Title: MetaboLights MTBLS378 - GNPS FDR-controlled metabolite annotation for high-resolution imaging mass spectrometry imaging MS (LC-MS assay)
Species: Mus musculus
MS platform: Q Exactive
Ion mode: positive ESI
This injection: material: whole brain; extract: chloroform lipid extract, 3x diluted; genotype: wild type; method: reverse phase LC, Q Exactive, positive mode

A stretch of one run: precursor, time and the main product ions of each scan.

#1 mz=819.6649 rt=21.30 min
184.0733	100
185.0770	14
634.5846	13
86.0970	12
125.0000	6
70.9661	4
57.0707	4
71.0863	3
95.0860	3
60.0812	2
97.1013	2

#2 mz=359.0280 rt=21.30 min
359.0282	100
91.0579	31
73.0476	15
341.0161	9
344.9757	7
324.9877	7
342.9976	7
196.8130	1
120.0823	1
181.8786	1
154.1728	1
64.9206	1

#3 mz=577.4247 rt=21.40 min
577.4222	100
197.0809	97
95.0861	14
109.1016	11
81.0706	10
149.1326	8
121.1014	7
135.1169	7
123.1171	6
69.0707	5
237.1121	5
107.0859	5
147.1167	5
97.1017	4

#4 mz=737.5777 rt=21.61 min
184.0732	100
737.5783	58
71.8763	30
185.0769	27
186.0779	24
723.7970	10
701.8323	6
86.0970	6
701.4608	6
633.2947	4
246.9434	4
135.1775	4
131.1387	4
125.0011	4

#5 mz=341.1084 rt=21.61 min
91.0580	100
73.0476	52
324.9874	12

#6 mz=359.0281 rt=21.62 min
359.0283	100
91.0579	33
73.0476	15
341.0171	11
342.9968	8
344.9757	5
324.9869	4
207.9035	1
188.0570	1

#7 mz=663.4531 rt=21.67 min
663.4540	100
495.2661	71
439.2034	62
383.1406	23
57.0708	13
607.3911	12
551.3297	6
645.6177	5
296.3326	4
71.0864	4
81.0707	3
327.0792	3
297.3346	3
69.0708	3

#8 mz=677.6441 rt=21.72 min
409.3678	100
659.6340	94
677.6407	52
69.0707	46
83.0862	42
97.1017	38
95.0861	25
57.0708	24
81.0706	23
55.0547	18
71.0863	17
111.1172	16
67.0551	13
109.1016	13

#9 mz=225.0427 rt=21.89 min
225.0430	100
189.0297	2
173.9288	1
123.0786	1
180.8727	1
156.8012	1
201.9718	1
126.1638	1

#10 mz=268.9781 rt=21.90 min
268.9778	100
193.9826	2
152.8779	2
117.9436	1

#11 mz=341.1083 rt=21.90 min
91.0580	100
73.0476	52
324.9862	12
71.9620	5

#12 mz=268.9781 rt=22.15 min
268.9772	100
71.8627	18
91.4674	3
169.2940	3
147.3036	3
61.3293	3
220.6567	3
184.4134	3
104.2496	2
72.3297	2
80.2070	2
73.4908	2

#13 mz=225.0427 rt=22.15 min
225.0430	100
71.6409	24
96.7134	4
99.0443	3
101.4838	3
69.1240	3
126.3030	3
107.3293	3
55.8766	3
55.2590	3

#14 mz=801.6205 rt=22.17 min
184.0732	100
308.2935	25
365.3590	21
364.3575	21
336.3240	19
309.2991	17
337.3304	14
340.2937	12
396.3565	12
264.2681	12
339.2894	11
367.3228	10
86.0970	10
368.3252	6

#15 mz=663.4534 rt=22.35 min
663.4541	100
495.2659	75
439.2035	61
383.1401	19
607.3931	11
57.0708	9
341.3061	6
551.3322	5
342.3103	4
327.0781	2
439.2634	2
628.5411	2

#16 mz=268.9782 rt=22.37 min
268.9778	100
72.4712	12
217.4063	3
114.1090	3
211.4963	3
68.3992	3
198.7166	3
81.9745	3
50.1202	2

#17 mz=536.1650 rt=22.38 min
536.1649	100
299.0617	79
167.0557	36
519.1378	21
344.9766	19
149.0451	18
91.0581	16
503.1074	15
519.9406	13
239.0954	13
73.0477	12
281.0490	10
225.0426	4
158.9168	3

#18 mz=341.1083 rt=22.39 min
91.0579	100
73.0476	44
324.9863	14
71.9576	11
75.0269	2

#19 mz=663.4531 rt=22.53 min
663.4539	100
495.2661	72
439.2034	64
383.1403	24
607.3909	13
57.0708	8
551.3279	5
327.0801	4
342.3107	3
341.3067	3

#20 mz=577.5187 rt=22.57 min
577.5128	100
95.0861	15
81.0706	12
67.0550	10
69.0706	10
57.0708	9
71.0864	9
83.0863	8
293.3024	7
109.1017	7
85.1019	7
292.2983	6
97.1014	6
55.0550	5

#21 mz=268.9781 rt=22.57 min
268.9774	100
71.0610	54
71.0578	10
123.8640	4

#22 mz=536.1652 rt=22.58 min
536.1649	100
299.0619	79
519.1388	33
167.0553	32
344.9758	23
149.0452	22
281.0522	16
91.0578	8
519.9388	8
503.1085	7
73.0475	7
511.5457	5
359.0288	5
374.0879	4

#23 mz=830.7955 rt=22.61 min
546.5244	100
262.2530	85
184.0734	52
264.2686	49
548.5399	40
280.2640	13
250.2529	11
86.0970	7
282.2781	6
252.2692	5
95.0861	5
81.0705	4
528.5105	4
394.4056	3

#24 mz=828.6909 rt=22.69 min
184.0733	100
546.5270	28
262.2530	22
264.2685	19
70.9748	18
86.0970	11
548.5392	7
124.9999	6
70.9708	3
668.6550	3
394.4022	3
812.6953	3
95.0860	2
723.9034	2

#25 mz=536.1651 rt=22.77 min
536.1652	100
299.0611	85
519.1390	32
167.0555	27
91.0580	23
281.0520	18
344.9764	16
73.0476	16
503.1087	15
149.0450	9
239.0959	7
359.0290	5
415.0395	5
385.2947	5

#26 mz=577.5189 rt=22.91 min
577.5164	100
95.0861	15
57.0708	14
81.0706	12
71.0863	11
69.0707	11
83.0862	9
67.0551	9
109.1016	8
97.1018	8
85.1018	7
55.0552	5
121.1015	5
135.1171	4

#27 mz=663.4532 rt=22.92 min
663.4536	100
495.2661	72
439.2032	59
383.1405	22
607.3911	12
57.0708	7
551.3258	5
327.0760	4
342.3107	3
646.5511	3
341.3062	2

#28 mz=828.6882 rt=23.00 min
264.2687	100
184.0735	50
810.6814	43
828.6836	22
648.6315	20
252.2686	20
282.2802	10
723.8864	5
86.0971	4
494.5194	4
445.3882	3
82.0659	3
260.1826	3
125.0000	3

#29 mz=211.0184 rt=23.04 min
173.0032	100
211.0188	57
198.0054	8
57.9117	6

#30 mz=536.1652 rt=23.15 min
536.1639	100
299.0618	81
167.0559	30
519.1371	24
91.0580	23
503.1066	20
344.9764	19
149.0452	19
281.0526	8
73.0478	7
239.0969	5
512.0807	5
507.2256	5
359.0286	4

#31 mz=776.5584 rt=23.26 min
776.5552	100
392.2929	45
385.2743	44
184.0736	38
67.0551	36
93.0705	31
81.0705	27
79.0548	27
294.3165	24
95.0861	23
91.0544	22
661.6133	13
119.0860	12
105.0706	11

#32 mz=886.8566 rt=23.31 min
264.2686	100
184.0734	84
630.6193	76
520.5082	12
602.5850	12
86.0971	11
252.2691	8
282.2799	8
67.0552	4
723.8517	4
95.0860	4
83.0864	3
124.9998	3
81.0707	3

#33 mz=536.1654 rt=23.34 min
536.1657	100
299.0618	77
519.1384	25
167.0565	22
91.0582	19
344.9763	16
281.0529	13
149.0450	7
239.0954	7
503.1077	7
359.0271	7
353.4034	4
73.0475	4
142.0617	3

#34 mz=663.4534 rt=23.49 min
663.4543	100
495.2663	82
439.2034	61
383.1406	23
607.3915	13
57.0708	9
551.3302	5
646.5472	3
327.0804	3
341.3057	2
628.5364	2
342.3090	2

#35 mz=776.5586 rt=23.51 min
776.5567	100
392.2923	65
385.2740	64
184.0735	39
81.0706	30
93.0705	29
67.0551	29
91.0547	28
79.0551	27
294.3158	25
95.0861	20
107.0860	17
105.0705	16
119.0860	14

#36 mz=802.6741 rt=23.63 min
184.0732	100
86.0972	12
687.6266	11
640.6224	7
723.9150	6
83.0862	5
125.0002	4
57.0710	4
372.9115	3
81.0708	3
430.6596	3
143.9291	3
121.1019	3
75.0352	3

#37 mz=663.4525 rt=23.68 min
663.4539	100
495.2661	72
439.2032	60
383.1412	18
607.3921	13
57.0708	7
327.0806	4
551.3269	4
342.3109	3
646.5467	3
341.3045	3

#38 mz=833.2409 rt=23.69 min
184.0735	100
833.2407	45
91.0580	27
86.0974	19
299.0620	14
355.0707	9
356.0715	9
167.0558	8
285.0101	7
723.7677	7
185.0769	6
776.7021	6
648.5955	6
239.0958	6

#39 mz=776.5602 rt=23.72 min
776.5509	100
385.2738	67
392.2941	62
184.0731	52
93.0707	33
67.0551	33
79.0551	32
661.6097	31
81.0708	28
95.0863	25
91.0545	18
83.0864	12
57.0707	12
508.2821	10

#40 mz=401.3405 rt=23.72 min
115.0446	100
189.9558	90
96.8556	82

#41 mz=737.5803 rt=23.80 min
184.0735	100
737.5742	49
185.0773	34
186.0783	27
723.6797	9
74.0971	9
332.0433	8
474.7132	8
538.8437	7
676.1404	7
577.7458	7
193.8612	6
175.9544	6
54.9273	6

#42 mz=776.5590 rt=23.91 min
776.5496	100
184.0736	88
392.2915	50
385.2734	49
661.6109	30
67.0551	30
294.3160	26
81.0706	25
95.0862	25
79.0550	23
93.0705	14
107.0861	11
69.0707	10
635.5426	8

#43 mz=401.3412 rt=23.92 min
401.3403	100
179.9379	23
87.9801	21
92.8881	20
73.0773	19

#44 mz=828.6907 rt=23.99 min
184.0735	100
86.0970	13
668.6545	4
125.0004	4
812.6837	3
295.8261	2
552.2650	2
451.2386	2

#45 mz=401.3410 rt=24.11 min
71.4345	100
401.3429	78
71.4301	77
164.7000	22
74.7061	21
325.8391	20
290.6114	19
353.5741	18
67.2363	18
74.8339	18
76.2146	15
72.1787	15

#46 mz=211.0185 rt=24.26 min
173.0028	100
211.0183	75
193.1214	8
95.0859	6
165.9327	6
127.8383	6

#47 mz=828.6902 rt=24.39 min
184.0734	100
86.0971	11
73.0843	5
125.0003	4
668.6545	4
812.6852	4
265.2719	4
723.7906	4
516.2200	3
301.2243	3
412.4246	3
139.9895	3
571.9893	3
81.0705	3

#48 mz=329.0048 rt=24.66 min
98.9846	100
174.9924	27
71.0799	21
252.9965	14
176.9897	10
160.9175	7
251.0006	4

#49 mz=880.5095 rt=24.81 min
880.5067	100
465.2362	52
71.0570	52
509.2051	51
793.4772	32
124.9378	26
142.9487	8
71.0537	7
184.0737	7
695.5045	6
167.0877	5
95.0861	4
402.7265	4
462.0502	4

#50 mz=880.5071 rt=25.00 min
880.5074	100
509.2053	48
465.2368	32
124.9377	25
793.4747	16
695.5045	10
723.8217	8
184.0741	7
142.9490	7
750.4354	6
579.5419	5
249.7741	5
647.0638	4
97.1018	4

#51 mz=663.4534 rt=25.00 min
663.4540	100
495.2661	81
439.2034	66
383.1409	22
607.3911	13
57.0708	11
551.3283	5
70.9822	4
70.9778	4
327.0767	4
342.3105	3
341.3065	3

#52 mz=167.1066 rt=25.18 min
82.9900	100
149.0237	29
167.1067	9
107.0862	5

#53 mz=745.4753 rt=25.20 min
463.2199	100
745.4732	63
124.9376	23
83.0611	13
142.9484	12
184.0740	8
723.9260	7
408.9869	5
464.2751	4
340.6544	4
442.7813	4
95.0859	3
99.1382	3
83.0859	3

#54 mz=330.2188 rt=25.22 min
70.9577	100
215.0835	30
271.1441	12
159.0204	12
162.0683	7

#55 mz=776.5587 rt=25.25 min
776.5552	100
184.0733	83
385.2749	40
93.0706	37
95.0862	36
67.0550	32
661.6130	26
392.2940	24
81.0704	19
105.0703	15
294.3167	14
79.0550	14
91.0546	11
121.1020	11

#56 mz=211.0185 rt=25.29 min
173.0032	100
211.0193	69
72.1979	16
72.2020	14
149.0601	10
180.4526	7
206.6211	7
110.8144	6
60.1557	5

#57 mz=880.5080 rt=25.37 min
880.5068	100
509.2069	49
465.2380	32
124.9373	28
793.4756	17
184.0741	7
723.8998	6
142.9487	6
695.4990	5
351.7900	5

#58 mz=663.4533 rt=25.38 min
663.4536	100
495.2658	72
439.2034	64
383.1406	25
607.3907	12
57.0708	9
70.9764	8
327.0773	5
551.3292	4
341.3058	3
646.5465	3
342.3092	2

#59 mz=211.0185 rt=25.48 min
173.0032	100
211.0185	60
71.0617	46
71.0572	38
149.0599	6
148.0520	6
62.9632	6

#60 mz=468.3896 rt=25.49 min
89.0602	100
468.3877	86
283.1743	50
133.0861	46
451.3620	37
457.5060	7
435.7924	7
354.3588	7
264.9999	6
178.2265	6
270.7916	6
176.1654	5

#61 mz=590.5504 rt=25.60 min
60.0817	100
590.5547	12
486.8897	3
147.8426	2
79.9025	2

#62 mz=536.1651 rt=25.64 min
536.1663	100
299.0617	75
519.1401	35
167.0558	31
91.0581	19
344.9767	18
503.1086	13
281.0527	8
73.0477	8
149.0457	8
239.0957	6
359.0288	5
104.0678	3
97.9909	3

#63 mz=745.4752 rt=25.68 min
463.2191	100
745.4736	90
124.9376	38
142.9482	26
83.0612	22
463.2777	7
723.8176	6
297.8358	5
69.0711	5
184.0743	5
384.9189	5
486.5326	5
456.8900	5
113.9641	4

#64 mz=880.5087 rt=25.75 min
880.5047	100
509.2047	57
465.2337	51
124.9380	25
723.7461	11
695.5001	10
793.4752	9
363.1714	5
256.9134	5
74.0863	4

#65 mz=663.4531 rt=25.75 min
663.4539	100
495.2660	77
439.2032	64
383.1404	22
607.3920	14
57.0708	11
551.3284	5
327.0761	5
341.3044	3
342.3091	2
646.5460	2
71.0863	2

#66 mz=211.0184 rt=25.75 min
173.0032	100
211.0183	83
97.0052	7
178.2062	7

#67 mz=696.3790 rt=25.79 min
60.0816	100
696.3825	76
619.9286	7
553.1735	7
169.9723	7
508.0328	7
255.0381	7
471.2717	6
332.9763	6
63.9228	6
55.0488	5

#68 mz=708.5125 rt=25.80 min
708.5112	100
495.2677	85
439.2033	33
663.4513	30
551.3309	10
397.4679	8
550.4263	7
442.8327	7
346.1313	7
200.2513	6
105.9487	6

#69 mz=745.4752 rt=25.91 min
463.2195	100
745.4761	86
124.9378	32
142.9482	21
184.0733	16
83.0610	10
604.5338	5
285.2358	5
700.8484	5
528.2414	4
93.1008	3

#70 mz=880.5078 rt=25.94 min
880.5059	100
509.2041	74
465.2361	47
124.9381	30
793.4702	20
142.9487	19
723.7623	7
723.8715	6
184.0747	6
456.8126	6
315.0297	5
314.9918	5
393.8503	5
525.8417	5

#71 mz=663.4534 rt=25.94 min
663.4539	100
495.2659	76
439.2036	65
383.1404	25
607.3915	14
57.0708	9
551.3270	4
327.0795	4

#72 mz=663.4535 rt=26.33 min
663.4539	100
495.2662	82
439.2034	64
383.1407	25
607.3914	13
57.0708	9
551.3305	4
327.0795	3
341.3074	2

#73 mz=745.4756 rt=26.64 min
463.2199	100
745.4749	97
124.9376	48
142.9481	28
83.0611	18
184.0737	6
732.1063	5
197.0091	5
184.9617	5
161.0641	4
162.0749	4
56.0819	4
57.9603	4

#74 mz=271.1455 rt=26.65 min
70.9574	100
159.0207	34
70.9540	20
101.1220	8

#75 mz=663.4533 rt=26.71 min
663.4540	100
495.2660	76
439.2033	65
383.1405	23
607.3909	13
57.0708	8
551.3273	5
327.0794	4
341.3065	3
342.3089	2

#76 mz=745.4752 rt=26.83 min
463.2191	100
745.4727	77
124.9380	29
142.9485	16
83.0611	7
723.9348	5
184.0743	4
252.0323	4
724.0760	4
338.7000	3

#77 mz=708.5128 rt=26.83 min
708.5134	100
70.9786	90
495.2661	68
439.2030	32
663.4514	31
551.3279	11
184.0742	10
525.5813	8
325.7943	7
337.1128	6
112.8746	6
173.8863	5
102.0993	5
79.0089	5

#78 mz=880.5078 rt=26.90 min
880.5056	100
509.2051	78
465.2350	33
71.0614	33
71.0570	30
124.9382	30
793.4738	21
142.9483	9
723.7722	9
691.5369	7

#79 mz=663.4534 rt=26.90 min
663.4540	100
495.2661	76
439.2035	65
383.1407	20
607.3915	14
57.0708	9
551.3293	4
327.0807	4

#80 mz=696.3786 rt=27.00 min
60.0817	100
696.3782	64
200.8113	6
517.1743	6
470.1499	6
370.1264	5
127.8984	5
191.9561	5

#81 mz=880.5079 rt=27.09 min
880.5069	100
509.2030	73
71.0578	47
465.2354	38
124.9381	29
793.4719	10
142.9482	9
639.0616	6
723.7930	6
396.9369	5
631.1068	5
282.8205	5
373.7604	5
186.9902	4

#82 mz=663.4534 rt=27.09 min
663.4539	100
495.2660	78
439.2034	63
383.1405	25
607.3914	13
57.0709	9
551.3324	5
327.0794	4
342.3091	3

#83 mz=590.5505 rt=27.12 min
60.0817	100
590.5448	12

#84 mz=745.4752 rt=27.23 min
463.2195	100
745.4747	90
124.9376	36
142.9483	15
184.0736	7
83.0611	7
280.2134	4
145.9741	4
293.7384	4

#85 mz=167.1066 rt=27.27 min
82.9900	100
149.0235	30
97.9278	4

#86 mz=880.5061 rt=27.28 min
880.5058	100
509.2030	65
465.2377	57
71.0574	55
124.9374	32
142.9484	19
793.4743	10
723.8922	8
71.0540	8
184.0744	8
695.4976	7
438.7872	5
467.1393	5
785.1025	5

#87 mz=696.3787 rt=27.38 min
60.0817	100
696.3775	82
71.0786	39
71.0741	29
304.7930	7
593.1191	6
420.2761	6
249.1758	6
474.5097	5
271.1339	5
97.9621	5

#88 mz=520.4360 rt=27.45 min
520.4350	100
177.0546	80
71.0257	52
264.2696	24
57.0708	22
280.2643	10
149.0598	9
502.4929	8
195.0658	8
269.1389	7
71.0865	6
233.1175	6
135.0443	6
377.2832	5

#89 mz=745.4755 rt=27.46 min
463.2198	100
745.4730	86
124.9375	34
184.0736	20
83.0612	19
723.9666	11
142.9487	9
434.9030	6
533.8709	6
375.3647	6
491.6548	6
452.7393	5
149.9468	5
496.4912	5

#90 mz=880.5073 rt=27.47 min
880.5089	100
509.2017	44
71.0596	40
465.2338	34
793.4749	28
124.9376	26
142.9477	14
723.8558	7
184.0728	6
875.0356	5
665.4596	5
513.2482	4
695.7020	4
199.2043	4

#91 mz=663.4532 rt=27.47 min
663.4537	100
495.2661	77
439.2037	68
383.1403	23
607.3909	14
57.0708	9
551.3303	6
327.0800	5
341.3070	3
342.3106	2
646.5506	2
